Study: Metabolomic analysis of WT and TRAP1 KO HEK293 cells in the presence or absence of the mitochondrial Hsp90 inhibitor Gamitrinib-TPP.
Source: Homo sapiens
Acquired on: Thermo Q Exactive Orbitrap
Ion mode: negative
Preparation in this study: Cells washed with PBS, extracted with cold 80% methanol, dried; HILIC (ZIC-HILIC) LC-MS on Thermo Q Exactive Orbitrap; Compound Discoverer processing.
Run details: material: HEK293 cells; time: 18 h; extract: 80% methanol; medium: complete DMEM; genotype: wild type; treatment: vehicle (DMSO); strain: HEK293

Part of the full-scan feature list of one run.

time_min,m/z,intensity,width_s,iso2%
9.13,116.035,8.9e5,23,-
9.13,217.030,7.8e5,25,-
9.20,180.067,1.1e7,17,-
9.20,262.070,9.7e5,20,-
9.24,127.001,7.3e5,105,-
9.32,157.037,1.3e6,18,-
9.50,217.048,1.4e6,16,34
9.52,181.072,6.0e6,17,1
9.54,172.958,2.9e6,33,-
9.54,208.935,6.1e5,29,-
9.54,232.979,6.0e5,31,-
9.56,238.093,5.5e5,26,-
9.76,142.020,5.4e5,495,-
9.78,161.046,2.5e6,8,-
9.78,149.046,7.0e5,8,-
9.78,305.023,5.6e5,38,-
9.78,164.039,5.3e5,7,-
9.83,89.025,1.1e7,10,-
9.85,141.017,1.2e7,111,-
9.85,71.014,1.4e6,10,-
9.87,359.120,7.6e5,25,-
9.87,164.039,6.5e5,9,5
9.87,344.102,5.8e5,12,-
9.89,242.052,2.8e6,39,2
9.89,156.991,6.8e5,130,-
9.89,143.108,6.6e5,16,-
9.91,105.019,6.1e5,15,-
9.93,89.024,1.2e7,11,-
9.93,223.020,9.9e5,39,-
9.95,149.046,1.1e6,34,-
9.95,97.041,6.3e5,169,-
9.97,215.033,2.5e7,40,32
10.01,212.024,5.0e5,12,-
10.05,101.024,3.4e6,43,-
10.05,88.040,2.9e6,6,-
10.05,112.986,7.2e5,14,-
10.07,143.035,3.1e6,39,-
10.07,71.014,1.9e6,15,-
10.07,130.051,1.8e6,16,-
10.07,310.115,1.7e6,12,-
10.07,115.040,7.8e5,92,-
10.09,89.024,1.3e7,11,-
10.09,85.030,5.3e5,40,-
10.11,179.056,2.7e7,38,-
10.11,113.025,4.7e6,38,-
10.11,161.046,4.1e6,34,-
10.11,212.065,2.0e6,18,-
10.11,225.062,6.0e5,38,-
10.13,310.126,4.7e6,17,-
10.13,283.114,2.2e6,13,-
10.13,87.009,1.7e6,84,-
10.13,127.015,8.6e5,6,-
10.13,283.030,6.6e5,28,-
10.13,143.108,6.3e5,13,-
10.15,239.077,4.9e6,38,2
10.15,131.035,1.4e6,31,-
10.15,547.169,5.6e5,19,-
10.17,130.062,7.3e6,17,1
10.17,114.020,6.6e5,9,-
10.21,89.024,1.3e7,12,-
10.21,135.030,1.1e7,13,-
10.21,367.105,1.0e7,15,3
10.21,119.035,8.0e6,54,1
10.21,366.109,2.6e6,15,-
10.21,115.040,7.9e5,7,-
10.23,87.009,1.9e6,7,-
10.23,88.004,1.3e6,161,-
10.23,166.994,1.2e6,139,-
10.23,112.986,7.2e5,20,-
10.25,298.114,4.4e7,15,2
10.25,88.040,6.2e6,14,1
10.25,271.103,1.7e6,12,-
10.29,118.051,6.4e7,17,1
10.29,74.025,1.5e6,12,-
10.29,131.035,1.2e6,10,-
10.29,72.009,1.1e6,13,-
10.29,127.051,7.7e5,17,-
10.33,200.054,2.4e6,14,-
10.33,334.126,2.3e6,13,3
10.33,259.091,1.1e6,12,-
10.35,154.062,1.8e7,14,1
10.35,87.009,1.6e6,24,-
10.35,112.999,1.4e6,245,-
10.35,127.015,9.2e5,25,-
10.37,89.024,9.6e6,16,-
10.37,245.043,4.0e6,12,2
10.39,124.007,4.5e6,4,-
10.41,88.040,4.4e6,7,-
10.41,288.076,1.6e6,8,4
10.41,130.062,8.1e5,5,-
10.43,167.021,1.7e6,12,3
10.43,292.016,1.0e6,17,-
10.43,115.040,7.4e5,71,-
10.45,155.002,4.9e6,92,-
10.45,304.071,1.4e6,7,6
10.45,206.011,5.9e5,7,-
10.49,297.973,1.0e6,7,-
10.55,405.119,7.1e5,7,-
10.57,249.022,4.5e6,13,8
10.59,108.013,2.5e6,8,5
10.59,98.967,2.1e6,9,-
10.59,165.040,8.3e5,21,-
10.59,183.963,7.7e5,21,-
10.61,181.966,2.2e6,21,-
10.61,130.889,6.7e5,8,-
10.61,128.892,5.9e5,9,-
10.61,124.004,5.0e5,13,-
10.63,92.928,1.9e6,14,-
10.63,79.957,5.6e5,9,-
10.63,132.946,5.2e5,7,-
10.65,124.007,9.1e7,14,6
10.65,250.093,3.5e6,13,-
10.65,377.086,2.7e6,14,31
10.65,125.011,2.5e6,13,-
10.65,145.055,2.5e6,7,-
10.65,94.925,1.3e6,14,-
10.65,112.986,1.1e6,17,-
10.65,286.070,1.1e6,13,38
10.65,125.007,8.8e5,13,-
10.67,280.104,2.8e7,14,2
10.67,271.004,3.0e6,20,9
10.67,330.919,2.9e6,18,41
10.67,198.954,1.2e6,21,-
10.67,316.081,1.0e6,14,33
10.67,145.053,7.9e5,15,-
10.67,311.912,6.4e5,19,-
10.67,145.051,5.3e5,16,-
10.69,160.062,3.2e6,13,-
10.69,94.991,1.0e6,22,-
10.69,130.051,7.5e5,14,-
10.69,329.923,7.0e5,18,-
10.69,72.943,5.3e5,14,-
10.69,258.921,5.2e5,18,-
10.71,312.909,2.5e6,19,39
10.71,252.942,1.9e6,20,-
10.71,378.099,9.4e5,13,-
10.71,270.077,8.2e5,13,-
10.71,254.939,6.7e5,21,-
10.73,181.039,1.7e7,16,36
10.73,127.051,1.4e7,16,-
10.73,88.004,1.4e6,5,-
10.73,112.986,1.0e6,5,-
10.73,109.041,9.7e5,16,-
10.73,176.056,8.3e5,15,-
10.73,234.931,6.3e5,19,-
10.75,145.062,4.9e8,16,1
10.75,146.059,3.6e6,16,5
10.75,125.036,1.1e6,16,-
10.75,174.964,7.9e5,21,-
10.75,275.054,6.3e5,18,-
10.75,129.039,6.2e5,23,-
10.77,308.099,1.9e6,12,-
10.77,87.009,1.3e6,5,-
10.77,173.082,6.2e5,18,-
10.79,208.935,1.9e7,34,-
10.79,209.934,2.0e6,34,34
10.79,145.108,1.2e6,12,-
10.79,291.131,8.6e5,12,-
10.79,292.059,7.1e5,11,-
10.79,80.917,5.3e5,14,-
10.81,210.932,7.7e6,34,-
10.81,146.046,5.1e5,18,-
10.83,96.970,8.2e6,21,-
10.83,145.015,7.8e5,11,-
10.83,145.107,7.7e5,12,-
10.85,203.021,2.5e6,13,33
10.85,260.979,8.1e5,13,-
10.85,262.976,5.8e5,12,-
10.87,316.115,6.7e5,12,-
10.89,92.928,2.3e6,12,-
10.89,94.925,1.7e6,12,-
10.91,89.024,5.0e6,14,-
10.91,195.051,4.3e6,12,1
10.91,98.967,3.0e6,19,-
10.91,112.999,2.0e6,57,-
10.91,168.043,1.9e6,9,-
10.91,88.004,1.6e6,46,-
10.92,131.046,1.4e7,10,1
10.92,87.009,1.5e6,44,-
10.92,113.036,1.2e6,11,-
10.92,282.066,9.8e5,18,-
10.92,114.020,9.3e5,46,-
10.92,214.049,8.4e5,42,33
10.92,318.042,7.3e5,16,33
10.96,130.957,2.9e6,23,-
10.96,132.954,1.2e6,24,-
10.99,75.009,6.3e5,48,-
11.03,141.017,3.5e6,16,-
11.05,698.088,5.7e5,12,37
11.07,343.092,3.0e6,12,34
11.07,74.025,2.6e6,16,-
11.09,307.115,2.2e7,11,2
11.09,305.045,1.5e6,23,-
11.09,187.073,1.4e6,11,8
11.09,662.108,1.1e6,14,6
11.09,127.015,9.5e5,37,-
11.11,365.073,5.1e5,12,31
11.13,89.025,4.8e6,12,-
11.19,104.035,4.2e6,9,-
11.19,270.066,8.8e5,14,5
11.21,141.017,4.9e6,11,-
11.21,272.055,8.7e5,15,33
11.23,89.025,4.7e6,5,-
11.23,286.912,1.2e6,11,-
11.23,161.994,5.9e5,11,-
11.27,236.078,5.3e6,16,-
11.27,116.035,1.3e6,17,-
11.30,172.958,1.4e6,22,-
11.30,278.001,1.1e6,10,-
11.32,174.088,7.1e5,16,-
11.32,328.115,5.8e5,12,-
11.36,266.088,2.0e6,11,2
11.36,328.059,7.5e5,18,5
11.42,155.002,4.9e6,47,-
11.42,89.024,4.7e6,19,-
11.44,306.077,5.5e7,14,4
11.46,168.043,1.4e7,17,-
11.46,127.015,9.6e5,17,-
11.46,425.146,5.7e5,12,-
11.46,87.020,5.3e5,48,-
11.48,242.080,2.9e7,17,1
11.48,218.036,1.7e6,14,35
11.48,228.064,1.2e6,15,-
11.50,489.143,7.2e5,13,-
11.52,102.056,7.8e5,6,-
11.52,75.009,6.3e5,13,-
11.54,114.020,7.2e5,9,-
11.54,154.028,6.9e5,19,-
11.55,101.024,8.0e5,15,-
11.55,97.041,6.5e5,12,-
11.57,148.050,2.2e6,7,-
11.61,329.112,2.5e6,15,2
11.61,146.040,2.0e6,12,-
11.61,112.999,1.5e6,9,-
11.61,146.038,8.7e5,12,-
11.61,115.040,7.4e5,7,-
11.61,146.055,5.5e5,14,-
11.63,102.056,1.5e6,7,-
11.63,88.004,1.3e6,12,-
11.63,228.049,1.0e6,19,-
11.63,129.039,9.8e5,6,-
11.63,112.986,8.0e5,5,-
11.63,293.099,6.3e5,15,5
11.63,132.030,6.0e5,5,-
11.65,146.046,3.2e8,15,1
11.65,128.035,1.8e7,13,1
11.65,168.028,1.2e6,18,-
11.65,147.043,1.2e6,14,-
11.65,75.009,6.2e5,5,-
11.67,152.002,1.3e6,14,-
11.67,166.018,1.2e6,14,-
11.67,124.007,5.1e5,11,-
11.69,286.060,1.8e7,14,4
11.69,315.081,2.8e6,14,2
11.69,308.099,1.1e6,12,-
11.69,146.094,6.5e5,14,-
11.71,112.986,8.8e5,6,-
11.71,145.998,5.9e5,6,-
11.75,87.009,1.4e6,23,-
11.75,320.011,5.5e5,15,9
11.79,160.062,7.1e5,13,-
11.79,97.041,6.7e5,65,-
11.79,75.009,6.3e5,438,-
11.79,92.025,5.5e5,48,-
11.81,301.065,7.8e5,11,-
11.81,115.040,7.4e5,11,-
11.81,98.025,5.4e5,123,-
11.83,101.024,9.2e5,23,-
11.83,115.004,8.4e5,7,-
11.83,112.986,8.2e5,8,-
11.85,114.020,9.5e5,14,-
11.85,127.015,9.5e5,24,-
11.85,218.067,8.6e5,14,-
11.87,132.025,6.4e5,8,-
11.89,88.040,1.1e6,17,-
11.89,302.100,1.0e6,13,-
11.89,115.004,9.6e5,9,-
11.89,112.986,8.1e5,20,-
11.89,287.050,7.7e5,10,-
11.91,132.030,8.9e7,15,1
11.91,133.034,3.9e6,15,-
11.93,114.020,1.1e6,9,-
11.95,231.062,4.7e6,13,2
11.95,110.985,6.5e5,17,-
11.97,161.046,1.7e6,7,-
11.99,215.033,3.2e7,14,34
11.99,188.056,2.3e7,12,1
11.99,261.073,4.0e6,11,2
11.99,145.062,1.1e6,14,-
11.99,367.105,1.1e6,14,-
11.99,145.051,7.3e5,15,-
11.99,124.007,6.0e5,5,-
12.03,155.002,4.6e6,443,-
12.03,119.035,4.3e6,492,-
12.03,161.046,2.4e6,10,-
12.03,273.038,1.8e6,12,2
12.03,112.999,1.7e6,440,-
12.03,88.004,1.4e6,434,-
12.03,308.099,7.2e5,14,-
12.03,130.087,5.9e5,262,-
12.05,239.077,5.9e7,16,2
12.05,179.056,3.9e7,16,1
12.05,225.062,1.9e6,16,-
12.05,87.009,1.4e6,426,-
12.05,300.049,1.0e6,14,-
12.08,141.017,8.0e6,88,-
12.08,89.024,4.4e6,10,-
12.08,283.030,8.8e5,11,5
12.08,118.051,5.2e5,23,-
12.10,154.062,5.3e5,14,-
12.12,172.958,2.8e6,18,-
12.12,101.024,8.8e5,10,-
12.12,201.026,5.5e5,102,-
12.16,208.935,2.3e6,15,-
12.16,210.932,8.9e5,15,-
12.18,174.041,5.9e7,5,-
12.18,232.979,6.2e5,18,-
12.20,127.015,9.5e5,9,-
12.22,89.024,4.5e6,20,-
12.22,171.007,2.0e6,16,-
12.27,112.986,8.1e5,35,-
12.27,174.032,7.3e5,6,-
12.29,130.051,2.2e6,17,-
12.31,174.041,1.1e8,8,1
12.31,114.020,1.4e6,32,-
12.31,101.024,8.4e5,6,-
12.31,156.030,5.6e5,11,-
12.33,156.030,5.3e5,16,-
12.35,96.970,4.3e6,5,-
12.37,78.959,2.5e6,6,-
12.39,166.994,1.2e6,155,-
12.39,468.129,8.8e5,15,-
12.39,101.024,8.2e5,7,-
12.41,221.060,7.7e6,16,4
12.41,115.040,7.9e5,193,-
12.41,432.096,5.5e5,13,-
12.43,87.020,5.2e5,449,-
12.45,210.029,4.0e7,13,1
12.45,96.970,7.9e6,17,-
12.45,192.018,4.1e6,12,-
12.45,421.065,3.6e6,12,3
12.45,78.959,3.2e6,10,-
12.45,232.011,1.7e6,17,-
12.45,632.106,8.0e5,12,4
12.47,127.015,9.6e5,31,-
12.47,443.047,5.7e5,17,-
12.47,120.981,5.1e5,13,-
12.49,101.024,8.6e5,19,-
12.53,426.023,3.5e6,16,3
12.53,130.051,7.1e5,9,-
12.53,288.006,6.5e5,13,-
12.55,606.077,1.1e7,15,5
12.55,143.108,5.5e5,25,-
12.57,168.991,1.8e6,12,-
12.57,194.013,1.4e6,12,5
12.57,246.968,1.4e6,10,-
12.57,333.060,1.2e6,11,3
12.59,302.534,1.5e6,15,-
12.59,132.030,9.6e5,7,-
12.59,203.068,7.5e5,10,-
12.59,324.946,6.0e5,10,8
12.61,146.046,5.9e6,6,-
12.61,383.113,6.4e5,12,5
12.64,112.041,2.6e6,25,-
12.66,190.018,2.7e6,27,-
12.66,229.012,1.1e6,16,-
12.66,252.924,9.6e5,5,-
12.68,314.880,9.8e5,6,-
12.70,266.968,5.7e5,9,-
12.72,78.959,2.5e6,5,-
12.72,326.989,6.3e5,11,-
12.74,287.995,2.0e6,21,-
12.76,117.019,4.6e6,15,-
12.76,112.986,7.5e5,5,-
12.76,135.945,7.5e5,9,-
12.80,194.947,4.8e7,25,2
12.80,176.936,1.6e7,23,1
12.80,292.924,1.2e7,25,3
12.80,141.017,3.8e6,14,-
12.80,78.959,3.0e6,8,-
12.80,147.030,1.6e6,17,-
12.80,390.901,1.5e6,21,-
12.80,512.823,1.3e6,23,5
12.80,216.928,1.1e6,52,-
12.80,132.946,8.5e5,26,-
12.80,414.846,8.1e5,28,-
12.83,96.970,5.1e7,12,1
12.83,178.973,1.6e6,48,-
12.83,196.895,7.5e5,38,-
12.83,610.805,5.4e5,19,-
12.87,101.025,7.8e5,12,-
12.91,96.970,4.4e7,16,-
12.93,135.945,7.7e5,27,-
12.93,92.026,5.9e5,195,-
12.95,114.020,6.7e5,23,-
12.98,89.025,3.9e6,9,-
12.98,259.022,5.8e5,23,-
13.00,412.883,1.1e6,37,-
13.02,314.906,1.2e6,47,-
13.02,112.986,7.5e5,372,-
